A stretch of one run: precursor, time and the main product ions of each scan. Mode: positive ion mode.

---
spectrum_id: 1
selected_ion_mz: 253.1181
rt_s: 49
Mz: [97.0655,125.0879,129.0907,139.0479,142.9592,167.1047,193.0585,193.1000,198.9350,209.1010,210.9510,234.9505,237.1692,253.1192]
RelativeIntensity: [1449,1401,1111,1498,1545,1208,1498,1063,1932,1401,1014,1014,1449,9999]

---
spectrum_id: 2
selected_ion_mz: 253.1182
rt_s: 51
Mz: [97.0624,111.0419,121.0430,130.0519,130.1609,133.0715,177.0615,179.1432,194.9921,196.1004,235.1036,236.9822,237.1601,253.1195]
RelativeIntensity: [2300,1450,1750,1350,1350,1700,1949,1999,1450,1750,2400,1850,1800,9999]

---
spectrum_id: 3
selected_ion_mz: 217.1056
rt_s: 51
Mz: [93.0744,97.0989,113.0593,125.0968,125.1258,139.0528,142.1190,152.0745,180.0132,183.1044,200.0889,201.1099,209.0752,217.1027]
RelativeIntensity: [1765,1911,1520,1617,1814,1274,1372,1960,1471,1177,1765,1863,1177,9999]

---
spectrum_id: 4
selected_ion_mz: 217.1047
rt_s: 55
Mz: [99.0078,110.0725,120.0831,125.0947,138.1151,159.0815,174.0973,178.9994,183.1234,199.0959,201.1214,202.0261,214.1303,217.1034]
RelativeIntensity: [1157,1322,1033,1116,1033,1074,1033,950,1405,1280,1322,950,992,9999]

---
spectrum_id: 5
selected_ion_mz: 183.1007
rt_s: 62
Mz: [81.0707,91.0538,95.0862,97.0675,110.0724,111.0461,131.9779,140.0690,159.9843,160.9606,165.0901,165.1283,167.0712,183.0989]
RelativeIntensity: [2096,1556,1437,1976,1916,1616,1857,1916,1556,1616,1737,2036,1737,9999]

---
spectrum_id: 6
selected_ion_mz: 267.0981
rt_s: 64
Mz: [99.0811,115.0244,136.0701,202.0374,209.0781,231.1599,240.1319,249.0950,249.1239,249.1466,250.0867,260.9766,265.1465,267.0955]
RelativeIntensity: [4179,6268,5373,4328,4477,4477,4179,4626,3880,4626,4029,3731,3731,9999]

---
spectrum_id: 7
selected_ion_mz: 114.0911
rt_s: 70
Mz: [113.0613,113.5319,114.0914,114.1609]
RelativeIntensity: [3452,2380,9999,1964]

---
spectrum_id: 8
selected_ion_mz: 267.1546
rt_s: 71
Mz: [141.0417,191.0603,204.1430,205.1572,222.1536,229.1122,231.0537,232.0780,236.9360,249.0105,249.0576,249.1284,251.0889,267.1530]
RelativeIntensity: [2301,2478,2124,2035,2035,2124,2212,2744,2035,2212,1858,2124,2744,9999]

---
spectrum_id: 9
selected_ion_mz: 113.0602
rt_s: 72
Mz: [95.0649,100.9732]
RelativeIntensity: [9999,2610]

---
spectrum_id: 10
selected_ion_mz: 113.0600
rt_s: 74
Mz: [95.0494,113.0603]
RelativeIntensity: [9999,5961]

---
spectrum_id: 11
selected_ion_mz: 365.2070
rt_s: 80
Mz: [122.0351,149.0468,158.8803,159.0937,170.0365,171.0691,188.0698,189.0734,205.0970,206.1004,211.0896,282.0859,284.1332,331.1238]
RelativeIntensity: [1131,985,2007,1022,985,1058,8212,1970,9999,3283,1022,949,1022,1167]

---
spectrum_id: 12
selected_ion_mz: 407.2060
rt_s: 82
Mz: [86.0952,101.0513,159.0939,181.0495,182.0603,188.0706,203.1144,205.0597,205.0984,207.1045,245.0657,303.0883,345.0307,388.6780]
RelativeIntensity: [1449,1495,1401,1355,1401,6493,2430,1682,9999,1495,1355,2055,1495,1401]

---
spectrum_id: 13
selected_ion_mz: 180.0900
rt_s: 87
Mz: [107.0863,120.0568,125.0967,125.9803,139.0409,142.0582,151.0643,160.9656,162.0767,171.0848,180.0890]
RelativeIntensity: [4575,5590,5253,4238,4575,5590,5932,3388,5761,9999,7455]

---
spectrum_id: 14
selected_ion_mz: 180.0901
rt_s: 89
Mz: [121.0824,126.1011,161.0213,171.0823,180.0880]
RelativeIntensity: [3998,6856,5711,8858,9999]

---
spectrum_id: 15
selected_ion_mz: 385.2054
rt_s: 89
Mz: [183.0995,185.1038,213.0562,225.0956,225.1409,226.0953,227.0874,275.0928,298.1047,323.1497,340.9589,378.1496,383.0994,383.2047]
RelativeIntensity: [5248,1666,1728,9999,1605,3025,1975,2221,1666,2098,1543,1420,1852,1420]

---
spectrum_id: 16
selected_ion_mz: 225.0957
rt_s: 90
Mz: [109.0552,114.0923,123.0847,124.0077,136.0677,148.0130,165.0925,166.1227,183.0963,203.9724,207.1416,209.1932,210.0928,225.0989]
RelativeIntensity: [1452,2571,2066,1340,1173,1006,1843,1340,1006,1564,1509,1396,1229,9999]

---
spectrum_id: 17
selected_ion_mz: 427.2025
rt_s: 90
Mz: [183.1039,186.1838,192.0333,199.0985,225.0976,226.0968,227.1023,228.8613,229.1175,240.1812,265.1328,267.1607,293.1397,364.9450]
RelativeIntensity: [1315,1174,1409,1267,9999,3850,1361,1315,1080,1127,1315,1127,1455,1174]

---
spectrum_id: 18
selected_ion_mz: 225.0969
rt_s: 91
Mz: [109.0947,114.0906,136.0747,137.0195,150.0649,150.0893,160.1178,164.0399,178.0918,183.0990,195.0643,208.1403,215.0257,225.0991]
RelativeIntensity: [1985,4809,2060,3054,2060,2367,1985,2519,1985,2900,1908,2442,1908,9999]

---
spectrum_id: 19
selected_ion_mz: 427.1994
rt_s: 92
Mz: [101.0492,114.0950,125.0723,223.0361,225.0958,226.1001,227.0873,265.1042,272.9795,292.0939,311.1346,326.0882,346.1523,409.1606]
RelativeIntensity: [1543,2037,2037,1666,9999,1543,1666,1728,1605,2037,1852,2098,1543,1728]

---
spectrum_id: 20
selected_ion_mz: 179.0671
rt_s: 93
Mz: [95.0572,96.0285,124.0522,127.0512,131.9689,143.0713,143.1165,144.9905,150.0626,159.9668,161.0820,172.9656,179.0706]
RelativeIntensity: [1177,2470,5649,2353,3059,2942,3293,7177,1294,2942,2235,1882,9999]

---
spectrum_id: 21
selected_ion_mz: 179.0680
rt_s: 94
Mz: [115.0395,119.0532,124.0433,137.0710,142.0656,142.0941,146.0380,179.0650]
RelativeIntensity: [3728,3364,1999,1817,2636,1909,1999,9999]

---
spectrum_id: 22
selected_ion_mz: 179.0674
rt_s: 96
Mz: [101.0595,140.0152,143.0906,143.1073,159.0415,159.9696,166.0204,175.8219,179.0637]
RelativeIntensity: [2727,9315,5908,5908,7045,5683,9999,6362,8637]

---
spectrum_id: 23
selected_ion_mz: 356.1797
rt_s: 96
Mz: [153.1376,183.0987,195.1009,197.0809,198.0914,199.0990,223.1289,243.1569,256.1577,294.0550,295.1248,310.1720,354.6749,356.1818]
RelativeIntensity: [1687,2710,1747,1687,1566,1626,1747,1927,1747,1806,2048,1806,1747,9999]

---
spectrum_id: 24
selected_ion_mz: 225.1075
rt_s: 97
Mz: [97.0795,107.0825,121.0652,133.0810,137.0945,140.0718,150.1068,167.1077,182.0810,183.0914,191.1049,208.1466,209.0786,225.1098]
RelativeIntensity: [1999,1466,2199,2134,1600,1999,1733,1600,1733,1866,1866,1533,2066,9999]

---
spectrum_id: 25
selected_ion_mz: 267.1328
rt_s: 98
Mz: [83.0263,132.1019,141.0989,169.0570,208.1006,209.1275,221.0396,224.1117,225.1145,233.1084,248.0538,250.1493,252.1417,265.1179]
RelativeIntensity: [9999,7497,9165,6108,5829,8051,7217,6108,7776,9719,8331,7217,7497,7776]

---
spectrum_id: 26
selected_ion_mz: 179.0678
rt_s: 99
Mz: [99.0733,107.0804,123.0429,124.0478,135.0871,137.0943,159.9710,179.0708]
RelativeIntensity: [5517,4311,4482,6552,6376,3103,4311,9999]

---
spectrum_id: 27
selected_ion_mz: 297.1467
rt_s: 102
Mz: [86.0972,95.0472,101.0951,141.0912,155.0677,159.0810,164.1034,177.0886,180.0974,183.0999,223.0922,239.1295,279.1310,297.1431]
RelativeIntensity: [2727,2455,2817,2546,2455,3364,3545,3181,2455,3635,2910,2455,4091,9999]

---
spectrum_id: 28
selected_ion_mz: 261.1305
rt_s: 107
Mz: [116.0669,119.0813,130.0552,167.0713,177.1471,187.1117,201.1496,207.0931,209.0033,211.0293,215.0696,217.0983,245.1355,261.1310]
RelativeIntensity: [848,1030,939,1061,848,1000,1302,1061,909,848,879,818,909,9999]

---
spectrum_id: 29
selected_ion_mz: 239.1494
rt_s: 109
Mz: [89.0601,105.0192,110.0662,133.0852,141.0986,158.1133,161.0819,164.0757,168.9271,177.1868,195.1243,195.1561,211.0667,239.1479]
RelativeIntensity: [1880,1880,2221,2990,2392,2392,2563,2990,2221,1880,4614,1794,2136,9999]

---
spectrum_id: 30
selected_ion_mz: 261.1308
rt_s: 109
Mz: [109.1049,153.0853,179.0283,195.1057,207.0755,209.1497,214.1531,219.1332,225.0897,227.1303,234.0723,244.0232,245.0820,261.1296]
RelativeIntensity: [561,581,681,662,641,681,862,721,641,662,882,662,621,9999]

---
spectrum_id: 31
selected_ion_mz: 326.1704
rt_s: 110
Mz: [136.0745,156.0760,157.0980,161.0589,185.0812,198.0066,199.1348,207.1357,228.1566,262.1872,273.1339,281.2068,291.2161,324.0842]
RelativeIntensity: [5201,5798,5999,5201,5399,5399,8798,5798,5600,5798,6798,7399,5798,9999]

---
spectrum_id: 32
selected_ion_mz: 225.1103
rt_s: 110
Mz: [99.0452,110.0723,123.0536,123.1177,124.1229,127.0801,137.0972,149.0814,169.0822,191.0821,207.0966,209.1439,218.0849,225.1085]
RelativeIntensity: [2536,1791,2536,2462,2015,1791,1940,2462,3059,1940,2536,1791,2313,9999]

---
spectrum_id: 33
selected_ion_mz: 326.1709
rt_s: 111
Mz: [85.0285,86.1006,101.1092,131.0825,133.0977,166.0885,183.0999,205.1001,233.0832,258.1432,291.0939,318.1711,321.1298,326.1723]
RelativeIntensity: [1813,1867,1922,2362,1977,3076,2362,1758,3296,2032,1758,2417,1867,9999]

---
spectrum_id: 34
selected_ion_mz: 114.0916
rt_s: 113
Mz: [97.0616,114.0899]
RelativeIntensity: [1527,9999]

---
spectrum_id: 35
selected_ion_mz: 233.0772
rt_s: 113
Mz: [94.0811,97.0361,97.0675,105.1458,120.0110,128.0925,130.0655,155.0705,168.1412,177.1020,199.1295,217.1033,217.1481,233.0769]
RelativeIntensity: [1299,1412,1468,1243,1243,1526,1356,1412,1299,1412,1299,2033,1130,9999]

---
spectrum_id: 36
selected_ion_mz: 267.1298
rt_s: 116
Mz: [93.0659,110.0704,121.0430,143.1046,161.0947,166.1228,181.0782,194.0616,209.0781,221.0747,221.1488,223.0928,251.1650,267.1292]
RelativeIntensity: [2086,2025,1533,1963,2331,1717,1963,2270,1717,1656,1963,1595,3005,9999]

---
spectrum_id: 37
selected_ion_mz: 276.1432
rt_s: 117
Mz: [109.1115,111.0819,116.0348,130.0520,162.0423,188.0709,205.0991,230.0804,230.1375,257.1489,258.1578,271.7573,274.1261,276.1438]
RelativeIntensity: [3008,4633,4309,3332,4714,5527,2602,4797,3088,4065,4145,2683,2927,9999]

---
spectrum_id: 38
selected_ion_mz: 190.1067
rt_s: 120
Mz: [118.0843,137.0591,144.0054,144.1034,144.1570,153.0854,154.0924,155.1131,172.0918,173.1022,180.9226,190.1039]
RelativeIntensity: [5258,2673,2413,9999,862,1638,2069,3103,1810,3017,1982,7070]

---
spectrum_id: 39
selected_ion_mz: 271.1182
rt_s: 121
Mz: [136.1071,139.0432,183.0719,184.0432,186.0940,212.0711,226.0990,228.1129,231.0446,237.1813,254.0734,261.0631,262.0519,271.1195]
RelativeIntensity: [1120,1120,1203,1245,1162,1162,1577,2199,1369,1120,1328,1203,1203,9999]

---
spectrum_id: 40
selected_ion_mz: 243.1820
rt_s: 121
Mz: [84.0745,86.0230,86.0956,102.0901,120.0807,123.0448,132.0945,146.0617,153.0903,159.0309,178.0837,225.1190,240.1471,243.1832]
RelativeIntensity: [2462,2685,3208,3806,2462,3134,2462,2685,3059,2536,2685,2910,2536,9999]

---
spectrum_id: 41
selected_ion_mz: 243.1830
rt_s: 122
Mz: [84.0855,86.0976,102.0902,123.1143,129.1178,165.0925,171.1057,186.1105,189.1313,203.0491,207.1359,225.0916,225.1498,243.1830]
RelativeIntensity: [1316,3344,8422,1992,1128,1692,1504,1542,1278,1354,1730,1278,1466,9999]

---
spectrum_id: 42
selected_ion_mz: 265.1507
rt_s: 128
Mz: [120.0807,158.1225,160.1177,166.0841,170.0600,195.0585,197.0523,207.1386,209.1383,219.1571,223.0835,249.1519,257.1140,265.1500]
RelativeIntensity: [2751,2751,3210,5043,3303,2751,2934,2844,3579,3579,3210,2844,3486,9999]

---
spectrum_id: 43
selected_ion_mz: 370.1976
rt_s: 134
Mz: [110.0787,130.0859,161.0896,165.0542,167.0713,168.0612,176.1043,187.0490,198.0098,207.0672,216.1369,324.1899,368.2243,370.1972]
RelativeIntensity: [2357,2846,2439,2439,3171,2602,2763,2683,2927,2439,2439,3659,2846,9999]

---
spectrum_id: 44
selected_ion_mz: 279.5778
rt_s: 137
Mz: [151.0617,159.0786,163.0821,168.0454,185.0819,197.0382,237.0278,242.2067,245.0907,259.0640,263.1062,268.0399,268.0703,277.0742]
RelativeIntensity: [2514,2270,2331,2086,3925,1963,3742,2639,3005,2025,6562,2331,9999,2944]

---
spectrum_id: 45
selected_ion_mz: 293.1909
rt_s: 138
Mz: [95.0859,102.0899,123.1160,159.0331,185.0762,192.1431,202.1079,219.1269,237.0243,270.1662,274.0741,284.1830,291.0593,293.1908]
RelativeIntensity: [1948,1640,3076,1589,1640,2102,3537,1589,1846,1692,1999,1743,1846,9999]

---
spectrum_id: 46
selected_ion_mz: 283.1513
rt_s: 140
Mz: [99.0473,106.0523,137.0241,143.1021,167.1097,183.1043,190.0651,207.1001,224.1289,243.0320,246.1528,265.1462,281.1540,283.1498]
RelativeIntensity: [3211,2935,2935,2385,2568,2385,2660,2844,3944,3393,3120,2568,3026,9999]

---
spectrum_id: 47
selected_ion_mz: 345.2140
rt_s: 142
Mz: [93.0697,130.0927,139.0785,168.0964,173.1147,174.1329,207.1043,213.0619,215.1454,220.0837,273.1341,284.1401,311.1731,345.2152]
RelativeIntensity: [1722,2678,1435,1435,1388,1675,1914,1578,1483,1531,1483,1531,1675,9999]

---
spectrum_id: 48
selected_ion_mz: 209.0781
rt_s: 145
Mz: [95.0880,97.1046,120.0806,134.1024,139.0760,149.0612,151.1180,166.0840,180.1304,192.1103,193.0804,198.0486,205.0942,209.0782]
RelativeIntensity: [554,436,1040,486,537,554,554,453,453,654,486,486,621,9999]

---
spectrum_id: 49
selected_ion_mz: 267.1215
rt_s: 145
Mz: [95.0861,101.0631,110.1015,167.1064,173.0988,190.0759,198.0766,208.0308,209.0488,211.0693,223.0982,250.1460,265.1439,267.1198]
RelativeIntensity: [1550,1979,1817,1550,1604,1711,1658,1871,1604,1711,1550,1604,1550,9999]

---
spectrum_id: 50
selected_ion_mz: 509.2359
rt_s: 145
Mz: [187.0677,195.1029,208.0796,211.0776,251.1385,267.0040,268.1083,311.1200,323.1486,324.1585,341.1053,442.2468,481.1086,497.2687]
RelativeIntensity: [2013,2326,2578,3835,3208,2138,2264,2766,9999,2326,2075,2390,2138,2326]

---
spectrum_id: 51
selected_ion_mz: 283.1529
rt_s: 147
Mz: [105.0682,114.0886,151.0571,153.0806,163.0646,196.0725,197.0833,203.0251,219.1365,240.9937,259.0228,265.1483,277.0414,283.1503]
RelativeIntensity: [1477,1624,1526,1575,1575,2314,1920,1526,1724,2708,1724,2363,1773,9999]

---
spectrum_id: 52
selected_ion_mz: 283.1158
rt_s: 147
Mz: [95.0503,145.0553,172.0621,184.1057,193.0838,197.1114,209.1223,241.1639,249.1505,258.7712,265.1418,267.1573,267.2000,283.1154]
RelativeIntensity: [342,387,353,376,410,410,615,410,569,399,695,729,364,9999]

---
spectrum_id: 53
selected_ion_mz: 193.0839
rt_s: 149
Mz: [95.0475,111.1197,120.0809,149.0568,153.0684,175.0752,176.9537,176.9776,177.0226,181.0622,193.0838]
RelativeIntensity: [1780,2287,2287,1949,3813,1271,2203,1780,1610,3559,9999]

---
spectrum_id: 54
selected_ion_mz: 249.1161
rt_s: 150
Mz: [85.0323,110.0733,116.0691,142.1201,146.0981,163.1105,167.1049,169.0826,173.0966,185.2179,187.0246,212.1040,230.1378,249.1197]
RelativeIntensity: [2416,2214,2214,2147,2214,2080,2416,2416,1946,2080,2147,1946,2214,9999]

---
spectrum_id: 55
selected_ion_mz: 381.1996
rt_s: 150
Mz: [99.0415,163.1206,166.0947,198.0884,205.0919,209.1226,323.1591,345.1576,351.7178,358.1183,362.1383,379.1507,379.1902,381.2029]
RelativeIntensity: [2137,2275,2759,2207,2413,2275,4550,2345,2551,2619,3447,3379,3310,9999]

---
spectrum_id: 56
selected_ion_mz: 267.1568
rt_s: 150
Mz: [108.0922,113.0697,163.1100,175.0932,175.1116,183.0744,193.0859,203.0743,225.1076,232.1111,233.1162,249.1122,250.1586,267.1542]
RelativeIntensity: [3120,3120,2661,2751,2934,2844,2751,2751,3393,3486,2568,2934,2844,9999]

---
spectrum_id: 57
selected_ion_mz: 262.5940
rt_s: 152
Mz: [107.0614,109.0278,110.9766,123.0446,155.1023,157.1053,159.0784,175.0456,180.0340,209.1869,237.0244,244.1493,246.1895,251.0855]
RelativeIntensity: [3667,3667,3776,3667,3776,4665,3999,4443,3999,4221,3999,4555,5888,9999]

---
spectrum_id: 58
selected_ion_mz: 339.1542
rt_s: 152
Mz: [137.0938,139.0503,140.0522,140.0687,161.0941,181.0830,185.0980,231.1470,293.1526,305.1385,316.0823,321.1474,322.1471,339.1518]
RelativeIntensity: [1686,1742,1910,1854,1629,1629,1629,2359,1854,1854,1798,2023,1686,9999]

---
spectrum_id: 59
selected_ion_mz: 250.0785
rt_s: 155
Mz: [97.0322,107.0462,110.9727,117.0882,156.9860,180.0507,184.0556,192.1052,193.0631,202.0657,221.0543,231.0449,237.0191,250.0775]
RelativeIntensity: [2651,2727,2348,2046,2197,2424,3105,2348,4091,2424,2348,2273,3711,9999]

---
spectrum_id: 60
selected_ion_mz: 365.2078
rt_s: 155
Mz: [101.0633,115.1093,142.0417,171.1110,172.0893,172.1326,203.1230,229.1297,252.1538,283.0371,307.1257,346.1674,350.1955,363.2201]
RelativeIntensity: [6911,6185,8184,5817,6727,9999,5638,6001,6911,6001,6001,5817,7637,6001]

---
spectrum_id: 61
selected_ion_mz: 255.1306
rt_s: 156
Mz: [95.0493,95.0901,125.0945,149.0565,151.0786,195.0993,196.1019,197.1167,199.0590,207.0986,209.1585,218.1557,239.0620,239.1698]
RelativeIntensity: [2101,2605,2269,2773,2016,9999,3025,2101,2856,2688,2185,3025,2522,3193]

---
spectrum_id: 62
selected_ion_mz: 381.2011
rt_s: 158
Mz: [97.0653,158.1179,174.1010,178.0515,207.1020,216.0953,252.0803,276.1434,281.0930,321.1793,345.1784,354.1934,379.1920,381.1963]
RelativeIntensity: [3156,3071,3684,3772,4123,3596,3156,3244,3244,3332,5000,4123,4299,9999]

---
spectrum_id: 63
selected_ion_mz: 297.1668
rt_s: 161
Mz: [97.1011,99.0634,132.9868,144.1096,165.0903,173.1047,177.0943,184.1815,211.0701,217.0928,225.0726,261.1894,279.1212,297.1678]
RelativeIntensity: [2013,1948,2077,2273,1948,2531,2142,2208,2142,2208,2661,2142,2077,9999]

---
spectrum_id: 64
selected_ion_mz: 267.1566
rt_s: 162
Mz: [114.0652,120.0808,123.1179,167.1073,203.1116,207.0988,208.1031,213.1239,221.1013,249.1096,249.1492,250.1419,259.0819,267.1564]
RelativeIntensity: [458,471,444,444,471,388,374,444,541,860,652,499,402,9999]

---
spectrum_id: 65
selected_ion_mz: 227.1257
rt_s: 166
Mz: [109.0992,114.0911,127.0784,159.1170,171.0984,173.1625,186.1056,191.1446,193.0923,196.1009,208.9260,209.1175,209.1551,227.1260]
RelativeIntensity: [1824,1933,2651,1767,1988,1767,1933,2983,1824,2154,1824,2044,9999,5082]

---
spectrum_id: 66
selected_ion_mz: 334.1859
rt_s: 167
Mz: [95.0845,113.0596,129.1068,149.0561,159.0993,166.1257,171.0853,177.0679,215.1314,241.1228,251.0550,317.1542,318.2006,334.1847]
RelativeIntensity: [1495,2009,1401,2242,1589,1776,1728,1495,2617,1495,1449,2290,1869,9999]

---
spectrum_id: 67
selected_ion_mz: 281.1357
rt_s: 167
Mz: [93.0430,99.0476,123.0416,127.1133,137.0977,151.0378,162.1000,222.1127,234.1981,259.1017,263.1393,264.1495,265.1827,281.1369]
RelativeIntensity: [1047,1047,1986,1805,1083,903,1119,975,1155,1372,1697,1083,975,9999]

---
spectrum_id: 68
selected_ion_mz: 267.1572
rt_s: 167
Mz: [120.0789,150.0946,153.0958,169.1088,185.0583,197.1173,198.0635,204.0327,239.1182,249.0880,249.1130,249.1496,250.1471,267.1582]
RelativeIntensity: [941,912,912,1117,912,1382,941,941,1059,912,1617,912,1030,9999]

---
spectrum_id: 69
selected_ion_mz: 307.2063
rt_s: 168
Mz: [99.0774,121.0417,121.0914,136.0751,139.0477,167.0356,193.1421,197.0474,215.1431,265.0563,266.1370,291.1309,298.1089,307.2095]
RelativeIntensity: [8979,6528,7348,6327,9999,8368,7958,9794,6327,6733,7348,9794,6528,8163]

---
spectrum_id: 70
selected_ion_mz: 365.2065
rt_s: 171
Mz: [93.0676,125.0949,127.1114,133.0643,141.0841,161.0816,167.0713,192.1047,234.0995,236.1364,283.1301,329.1874,347.1933,365.2036]
RelativeIntensity: [1317,1352,1139,1388,1174,1388,2776,1174,1459,1388,1139,1993,1921,9999]

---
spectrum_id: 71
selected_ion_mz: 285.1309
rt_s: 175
Mz: [141.0910,191.1003,205.1138,215.0542,225.1490,239.1723,241.1165,247.0496,250.1109,267.1255,267.1665,268.1535,283.1358,285.1294]
RelativeIntensity: [521,553,648,490,569,537,427,427,427,458,1359,427,442,9999]

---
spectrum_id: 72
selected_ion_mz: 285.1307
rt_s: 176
Mz: [99.0371,110.0721,139.0711,155.1047,169.0715,178.1205,181.1177,252.1908,266.0782,266.1452,277.0772,278.1224,283.1197,285.1325]
RelativeIntensity: [2231,2231,2561,3056,2314,2479,2479,2644,2314,3222,2396,2727,2810,9999]

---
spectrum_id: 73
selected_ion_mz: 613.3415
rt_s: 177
Mz: [213.1573,267.1560,268.1582,286.2313,307.1574,353.1942,367.2098,369.1849,369.2218,423.9128,479.2796,557.9680,576.0059,613.3388]
RelativeIntensity: [676,2201,888,792,830,946,2181,965,3474,695,676,695,695,9999]

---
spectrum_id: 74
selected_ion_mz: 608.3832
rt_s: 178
Mz: [139.0571,165.0537,177.1147,267.1554,325.1997,330.1456,365.1990,367.2116,368.1735,392.6681,415.1674,446.2759,591.3615,608.3746]
RelativeIntensity: [3610,3610,5185,9999,3147,3425,3610,4814,3147,3889,3239,3703,5649,8334]

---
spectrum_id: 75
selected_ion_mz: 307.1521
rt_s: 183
Mz: [93.0714,113.0611,150.1255,159.0683,171.0818,209.1523,231.1410,235.1274,263.1041,291.1670,291.1940,299.1501,305.1389,307.1501]
RelativeIntensity: [774,774,847,1332,871,751,920,1041,1694,823,1017,751,1114,9999]

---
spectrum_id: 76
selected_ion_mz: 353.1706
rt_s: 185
Mz: [86.0966,109.0860,110.9765,158.9978,195.0469,248.1024,311.0878,317.1444,323.0482,328.0932,335.1584,351.1726,351.2183,353.1670]
RelativeIntensity: [2391,2391,2680,2391,3115,2463,2463,3332,2391,2536,5073,3696,4204,9999]

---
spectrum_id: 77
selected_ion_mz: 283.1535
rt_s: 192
Mz: [119.0853,121.0361,125.0586,126.1053,128.0629,151.1081,159.0634,187.1057,198.0989,201.1405,216.9803,231.0200,265.9311,281.1458]
RelativeIntensity: [7945,7433,9999,7433,7433,7945,9999,7433,7433,9740,8969,8204,8716,7945]

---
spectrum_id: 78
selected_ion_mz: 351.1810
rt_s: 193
Mz: [132.0464,184.0566,207.0268,226.0828,238.0438,267.0887,269.1431,312.2030,331.1238,333.0763,333.1731,337.1191,349.1550,351.1804]
RelativeIntensity: [1612,2043,1666,1936,1774,1936,1882,2043,1720,1882,2527,1720,2204,9999]

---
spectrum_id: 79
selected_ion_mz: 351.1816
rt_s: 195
Mz: [99.0453,121.0867,125.0945,163.0771,206.1339,211.1359,213.0938,333.1803,333.2056,334.1712,335.1527,349.1656,349.1970,351.1801]
RelativeIntensity: [1402,1546,1223,1258,1151,1691,1367,1223,1367,1295,1618,1726,1798,9999]

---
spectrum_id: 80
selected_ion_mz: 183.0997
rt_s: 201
Mz: [100.0466,107.0553,121.1019,125.0965,130.0425,141.0959,156.1226,157.1453,161.1018,165.0947,167.1082,173.0726,174.0801,183.0983]
RelativeIntensity: [1875,1562,2749,1500,1500,1625,2438,1500,1813,1937,1562,1687,1813,9999]

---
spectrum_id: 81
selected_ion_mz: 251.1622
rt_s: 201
Mz: [125.0976,135.0404,135.1028,137.1288,147.1152,157.1004,159.1086,162.1272,171.1184,177.0539,181.1153,203.0669,221.0979,251.1610]
RelativeIntensity: [686,730,686,774,575,597,796,597,641,840,663,597,885,9999]

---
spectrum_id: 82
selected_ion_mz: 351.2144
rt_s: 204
Mz: [105.0700,121.0395,167.0813,175.0537,197.0858,234.0205,235.0994,236.1002,253.1662,287.2029,292.2059,333.2071,349.1846,351.2145]
RelativeIntensity: [1099,1208,1208,1684,1208,1611,1538,1135,1282,1135,1208,1867,1794,9999]

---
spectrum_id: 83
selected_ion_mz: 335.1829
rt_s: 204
Mz: [99.0591,109.0696,124.1207,125.0654,145.0525,151.1180,166.2175,168.1693,173.0884,195.0223,197.1193,241.1201,299.1883,335.1804]
RelativeIntensity: [2370,2444,2888,2593,3259,2370,2221,2296,2444,2370,2370,2593,2519,9999]

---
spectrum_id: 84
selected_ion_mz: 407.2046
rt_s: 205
Mz: [97.1184,175.0432,181.1262,182.0547,220.0806,223.0687,266.1816,267.0596,293.0782,294.0199,294.0950,341.8784,347.1902,405.1879]
RelativeIntensity: [6610,7624,6100,6270,6777,6440,6270,5930,6100,6610,7287,5930,6100,9999]

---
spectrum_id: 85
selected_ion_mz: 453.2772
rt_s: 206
Mz: [145.0958,198.9972,199.1376,229.1113,248.0999,249.1110,265.1447,267.1605,355.1272,390.0765,418.1437,451.2337,451.2641,453.2824]
RelativeIntensity: [1765,1675,1675,1855,1946,1765,1583,1720,1628,1720,1810,2895,3303,9999]

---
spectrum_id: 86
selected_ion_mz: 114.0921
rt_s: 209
Mz: [114.0631,114.0903,114.1397,114.1652]
RelativeIntensity: [2093,9999,2480,1085]

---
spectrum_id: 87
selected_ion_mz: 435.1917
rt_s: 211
Mz: [83.0478,107.0493,121.0401,133.0649,178.0891,233.0755,237.1073,253.1749,399.2036,417.1804,417.2294,418.1870,433.2249,435.1922]
RelativeIntensity: [283,1983,2578,425,290,330,526,283,486,2031,452,438,425,9999]

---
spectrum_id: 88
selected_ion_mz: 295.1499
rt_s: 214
Mz: [84.9515,93.0197,109.0676,127.0758,141.0938,165.0899,179.1405,193.1222,198.1863,219.0539,236.1245,276.1573,293.0937,295.1497]
RelativeIntensity: [2934,4035,2844,3852,3210,3027,3027,2934,2844,2934,3027,3579,3762,9999]

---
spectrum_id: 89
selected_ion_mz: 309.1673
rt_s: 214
Mz: [99.0434,99.0791,111.1175,124.0255,127.0758,135.0823,203.1285,217.1070,224.1200,233.1564,247.0849,255.0968,307.1604,309.1707]
RelativeIntensity: [1493,1791,1642,1940,1692,1592,1542,1841,2189,1692,3581,1741,1741,9999]

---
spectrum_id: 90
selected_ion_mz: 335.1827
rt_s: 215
Mz: [89.0544,99.0442,101.0572,113.0677,129.0725,159.1139,169.1160,185.0366,197.2481,245.1852,248.1185,317.1125,317.1809,335.1806]
RelativeIntensity: [2261,2671,2054,2876,2123,2192,2739,2534,2192,2192,2192,2329,2397,9999]

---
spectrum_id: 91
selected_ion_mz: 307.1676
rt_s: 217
Mz: [107.0485,115.0734,131.0529,137.0963,141.0890,146.9777,165.0719,173.1330,187.1181,203.1114,211.1129,233.0802,273.2007,307.1674]
RelativeIntensity: [2568,2221,2500,2291,2221,2778,2291,3681,3125,3403,2291,2430,2846,9999]

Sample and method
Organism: Homo sapiens
Acquired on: maXis
Study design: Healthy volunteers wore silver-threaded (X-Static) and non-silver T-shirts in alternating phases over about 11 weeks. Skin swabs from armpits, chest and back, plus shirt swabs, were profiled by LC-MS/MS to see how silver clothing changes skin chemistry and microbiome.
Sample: material: skin swab, upper back; clinical group: healthy; time: Week 8; method: reverse phase C18, positive ESI, Maxis Impact II
Title: Lululemon clothes study
